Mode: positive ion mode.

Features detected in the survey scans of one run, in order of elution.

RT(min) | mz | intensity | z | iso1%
13.94 | 101.509 | 1.5e1 | - | -
13.94 | 125.968 | 1.1e1 | - | -
13.94 | 707.476 | 8.1e0 | - | -
13.94 | 115.969 | 3.2e1 | - | -
13.94 | 110.019 | 2.4e1 | - | -
13.94 | 378.359 | 1.3e1 | - | -
13.95 | 878.637 | 9.1e0 | - | -
13.96 | 182.964 | 3.2e1 | - | -
13.97 | 526.434 | 1.1e1 | - | -
13.98 | 112.519 | 4.1e1 | - | -
13.98 | 592.585 | 7.1e0 | - | -
13.98 | 883.640 | 7.1e0 | - | -
13.99 | 158.967 | 2.6e1 | - | -
13.99 | 154.974 | 2.2e1 | - | -
13.99 | 156.991 | 1.4e1 | - | -
14.00 | 223.990 | 2.7e1 | - | -
14.00 | 663.463 | 1.0e1 | - | -
14.00 | 584.498 | 8.1e0 | - | -
14.01 | 165.992 | 2.0e1 | - | -
14.01 | 146.986 | 7.1e0 | - | -
14.02 | 795.538 | 1.2e1 | - | -
14.03 | 142.991 | 2.2e1 | - | -
14.03 | 138.981 | 1.3e1 | - | -
14.04 | 622.637 | 7.1e0 | - | -
14.05 | 145.959 | 2.9e1 | - | -
14.05 | 114.017 | 1.3e1 | - | -
14.06 | 144.986 | 2.0e1 | - | -
14.06 | 117.964 | 1.1e1 | - | -
14.06 | 482.397 | 9.2e0 | - | -
14.07 | 186.980 | 3.4e1 | - | -
14.07 | 113.514 | 9.2e0 | - | -
14.07 | 102.131 | 9.1e0 | - | -
14.07 | 552.544 | 9.1e0 | - | -
14.08 | 156.995 | 1.9e1 | - | -
14.08 | 746.582 | 1.6e1 | - | -
14.09 | 564.560 | 1.2e1 | - | -
14.10 | 141.983 | 4.6e1 | - | -
14.10 | 158.971 | 2.3e1 | - | -
14.10 | 100.010 | 1.7e1 | - | -
14.10 | 160.985 | 7.1e0 | - | -
14.11 | 165.995 | 1.9e1 | - | -
14.11 | 137.968 | 1.3e1 | - | -
14.11 | 124.970 | 7.1e0 | - | -
14.12 | 245.884 | 2.4e1 | - | -
14.12 | 101.509 | 1.6e1 | - | -
14.13 | 182.969 | 3.8e1 | - | -
14.13 | 284.911 | 3.3e1 | - | -
14.13 | 117.960 | 1.0e1 | - | -
14.13 | 751.515 | 9.1e0 | - | -
14.14 | 243.890 | 5.1e1 | - | -
14.14 | 223.994 | 2.5e1 | - | -
14.15 | 113.964 | 1.6e1 | - | -
14.15 | 354.941 | 7.1e0 | - | -
14.16 | 279.235 | 2.3e1 | - | -
14.16 | 137.964 | 1.1e1 | - | -
14.16 | 590.561 | 8.1e0 | - | -
14.16 | 632.623 | 8.1e0 | - | -
14.17 | 466.424 | 1.3e1 | - | -
14.17 | 183.971 | 7.1e0 | - | -
14.18 | 102.508 | 8.1e0 | - | -
14.19 | 182.962 | 3.6e1 | - | -
14.19 | 101.011 | 1.5e1 | - | -
14.19 | 658.515 | 1.3e1 | - | -
14.20 | 113.967 | 2.1e1 | - | -
14.20 | 622.629 | 1.1e1 | - | -
14.20 | 588.551 | 8.7e0 | - | -
14.21 | 112.518 | 4.2e1 | 1 | 15
14.21 | 141.993 | 2.5e1 | - | -
14.21 | 564.550 | 9.1e0 | - | -
14.21 | 540.444 | 9.1e0 | - | -
14.21 | 618.593 | 8.1e0 | - | -
14.21 | 562.528 | 7.1e0 | - | -
14.21 | 244.890 | 1.9e1 | - | -
14.22 | 100.012 | 1.7e1 | - | -
14.22 | 117.963 | 1.3e1 | - | -
14.24 | 156.988 | 1.2e1 | - | -
14.24 | 100.958 | 1.0e1 | - | -
14.24 | 429.330 | 9.1e0 | - | -
14.24 | 337.296 | 7.1e0 | - | -
14.25 | 464.442 | 1.2e1 | - | -
14.26 | 606.607 | 1.1e1 | - | -
14.26 | 258.910 | 9.1e0 | - | -
14.27 | 101.072 | 2.0e1 | - | -
14.27 | 632.622 | 9.7e0 | - | -
14.27 | 635.625 | 9.1e0 | - | -
14.28 | 223.993 | 2.4e1 | - | -
14.28 | 570.454 | 1.6e1 | - | -
14.28 | 399.311 | 1.0e1 | - | -
14.28 | 380.330 | 8.1e0 | - | -
14.29 | 534.510 | 1.1e1 | - | -
14.29 | 125.971 | 1.1e1 | - | -
14.29 | 539.551 | 9.1e0 | - | -
14.29 | 478.436 | 9.1e0 | - | -
14.29 | 493.459 | 9.1e0 | - | -
14.30 | 112.522 | 3.1e1 | 1 | 10
14.30 | 160.980 | 7.1e0 | - | -
14.30 | 577.543 | 7.1e0 | - | -
14.31 | 158.965 | 1.9e1 | - | -
14.31 | 144.990 | 1.3e1 | - | -
14.31 | 422.387 | 8.4e0 | - | -
